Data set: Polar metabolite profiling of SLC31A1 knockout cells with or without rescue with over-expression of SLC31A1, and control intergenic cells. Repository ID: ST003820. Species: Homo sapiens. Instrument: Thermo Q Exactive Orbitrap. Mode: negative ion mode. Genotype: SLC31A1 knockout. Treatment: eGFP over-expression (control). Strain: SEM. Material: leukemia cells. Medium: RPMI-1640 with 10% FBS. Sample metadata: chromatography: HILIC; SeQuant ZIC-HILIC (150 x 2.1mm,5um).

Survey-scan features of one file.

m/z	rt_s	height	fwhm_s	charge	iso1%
100.934	725	3.6e6	18	-	-
209.976	725	2.4e6	16	-	-
289.949	725	1.7e6	11	-	-
269.943	725	1.5e6	11	-	-
290.947	725	1.4e6	13	-	-
234.026	725	1.1e6	14	-	-
138.988	725	1.1e6	16	-	-
88.985	725	1.0e6	8	-	-
115.921	725	8.4e5	18	-	-
188.913	725	8.4e5	18	-	-
211.972	725	6.2e5	10	-	-
101.934	725	5.3e5	16	-	-
292.887	725	4.1e5	13	-	-
263.950	725	3.4e5	9	-	-
333.951	725	3.3e5	10	-	-
252.960	725	3.3e5	6	-	-
191.965	725	3.0e5	10	-	-
304.925	726	1.2e6	14	1	11
505.933	726	1.2e6	13	-	-
616.907	726	3.3e5	10	1	34
251.962	726	2.4e6	14	2	24
402.995	726	9.1e5	12	-	-
314.946	726	8.3e5	14	-	-
198.954	726	8.2e5	60	-	-
271.939	726	6.1e5	12	-	-
392.924	726	4.7e5	10	1	24
170.939	726	4.6e5	16	-	-
162.041	726	3.7e5	8	-	-
313.950	726	3.6e5	13	-	-
144.924	726	3.4e5	8	-	-
506.929	727	6.7e5	14	1	14
365.931	727	6.5e5	10	-	-
392.904	727	3.6e5	13	1	25
442.018	728	2.7e6	12	1	10
366.927	728	2.6e6	8	1	19
348.917	728	1.4e6	8	1	21
390.982	728	8.4e5	13	-	-
103.004	728	5.2e5	35	-	-
347.920	728	4.4e5	8	-	-
111.020	728	4.1e5	18	-	-
